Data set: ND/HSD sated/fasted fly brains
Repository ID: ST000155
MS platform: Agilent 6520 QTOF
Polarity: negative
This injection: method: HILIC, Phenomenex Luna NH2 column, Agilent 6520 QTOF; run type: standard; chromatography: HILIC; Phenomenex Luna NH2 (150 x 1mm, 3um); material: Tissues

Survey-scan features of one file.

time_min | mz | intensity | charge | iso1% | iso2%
4.14 | 397.226 | 1.0e3 | - | - | -
4.14 | 435.083 | 5.9e2 | - | - | -
4.16 | 363.222 | 9.8e2 | - | - | -
4.16 | 337.898 | 6.8e2 | - | - | -
4.16 | 196.931 | 6.7e2 | - | - | -
4.16 | 212.913 | 6.1e2 | - | - | -
4.16 | 119.978 | 5.2e2 | - | - | -
4.17 | 101.024 | 9.5e2 | - | - | -
4.17 | 198.955 | 7.2e2 | - | - | -
4.17 | 392.018 | 7.1e2 | - | - | -
4.17 | 214.909 | 6.1e2 | - | - | -
4.17 | 333.132 | 5.6e2 | - | - | -
4.19 | 285.047 | 9.8e2 | - | - | -
4.19 | 351.211 | 8.1e2 | - | - | -
4.21 | 138.940 | 9.6e2 | - | - | -
4.21 | 234.923 | 9.3e2 | - | - | -
4.21 | 429.120 | 5.9e2 | - | - | -
4.22 | 381.373 | 1.3e3 | - | - | -
4.24 | 691.972 | 1.1e3 | - | - | -
4.24 | 363.217 | 8.3e2 | - | - | -
4.24 | 340.202 | 7.0e2 | - | - | -
4.24 | 114.924 | 5.7e2 | - | - | -
4.24 | 335.904 | 5.6e2 | - | - | -
4.26 | 121.030 | 1.0e3 | - | - | -
4.26 | 395.389 | 9.7e2 | - | - | -
4.26 | 312.909 | 6.6e2 | - | - | -
4.26 | 605.994 | 5.5e2 | - | - | -
4.26 | 513.164 | 5.5e2 | - | - | -
4.27 | 150.934 | 8.3e2 | - | - | -
4.27 | 257.927 | 6.8e2 | - | - | -
4.27 | 272.881 | 5.5e2 | - | - | -
4.29 | 310.900 | 7.4e2 | - | - | -
4.31 | 439.116 | 6.2e2 | - | - | -
4.31 | 168.964 | 6.1e2 | - | - | -
4.32 | 654.303 | 1.0e3 | - | - | -
4.32 | 205.160 | 8.7e2 | - | - | -
4.32 | 212.072 | 8.7e2 | - | - | -
4.32 | 122.968 | 6.7e2 | - | - | -
4.32 | 150.937 | 6.6e2 | - | - | -
4.32 | 1034.988 | 5.3e2 | - | - | -
4.34 | 429.126 | 6.4e2 | - | - | -
4.36 | 358.878 | 8.2e2 | - | - | -
4.36 | 152.933 | 7.3e2 | - | - | -
4.36 | 353.342 | 6.8e2 | - | - | -
4.36 | 281.247 | 6.3e2 | - | - | -
4.36 | 396.861 | 6.2e2 | - | - | -
4.36 | 386.816 | 5.5e2 | - | - | -
4.37 | 234.920 | 8.6e2 | - | - | -
4.37 | 135.971 | 6.4e2 | - | - | -
4.37 | 335.190 | 5.5e2 | - | - | -
4.39 | 256.236 | 6.8e2 | - | - | -
4.39 | 177.034 | 5.7e2 | - | - | -
4.39 | 272.883 | 5.2e2 | - | - | -
4.39 | 439.107 | 5.2e2 | - | - | -
4.41 | 691.983 | 1.0e3 | - | - | -
4.41 | 199.171 | 7.3e2 | - | - | -
4.41 | 535.258 | 6.9e2 | - | - | -
4.41 | 500.148 | 6.9e2 | - | - | -
4.42 | 156.950 | 1.1e3 | - | - | -
4.42 | 235.181 | 1.0e3 | - | - | -
4.42 | 314.903 | 5.2e2 | - | - | -
4.44 | 254.959 | 9.6e2 | - | - | -
4.44 | 352.853 | 7.3e2 | - | - | -
4.44 | 212.915 | 7.0e2 | - | - | -
4.44 | 958.973 | 6.6e2 | - | - | -
4.44 | 468.992 | 6.1e2 | - | - | -
4.44 | 259.920 | 5.5e2 | - | - | -
4.44 | 1042.040 | 5.1e2 | - | - | -
4.46 | 727.992 | 6.6e2 | - | - | -
4.47 | 248.047 | 7.9e2 | - | - | -
4.49 | 325.018 | 5.6e2 | - | - | -
4.49 | 354.851 | 5.5e2 | - | - | -
4.51 | 246.046 | 1.3e3 | - | - | -
4.51 | 177.039 | 1.2e3 | - | - | -
4.51 | 330.913 | 7.7e2 | - | - | -
4.51 | 432.277 | 7.2e2 | - | - | -
4.51 | 137.935 | 5.4e2 | - | - | -
4.52 | 485.133 | 1.1e3 | 1 | 40 | -
4.52 | 183.010 | 6.5e2 | - | - | -
4.54 | 335.902 | 7.9e2 | - | - | -
4.54 | 212.910 | 6.6e2 | - | - | -
4.54 | 521.241 | 5.4e2 | - | - | -
4.56 | 706.994 | 5.7e2 | - | - | -
4.56 | 212.076 | 5.1e2 | - | - | -
4.57 | 388.814 | 6.9e2 | - | - | -
4.59 | 339.327 | 1.2e3 | - | - | -
4.59 | 256.235 | 7.2e2 | - | - | -
4.59 | 253.022 | 6.7e2 | - | - | -
4.59 | 272.880 | 6.2e2 | - | - | -
4.61 | 120.038 | 1.3e3 | - | - | -
4.61 | 185.152 | 5.8e2 | - | - | -
4.61 | 312.044 | 5.3e2 | - | - | -
4.62 | 205.162 | 5.9e2 | - | - | -
4.66 | 177.041 | 1.0e3 | - | - | -
4.66 | 417.074 | 8.3e2 | - | - | -
4.66 | 314.900 | 5.9e2 | - | - | -
4.67 | 186.973 | 1.0e3 | - | - | -
4.67 | 312.905 | 8.2e2 | - | - | -
4.67 | 198.956 | 5.7e2 | - | - | -
4.67 | 727.990 | 5.6e2 | - | - | -
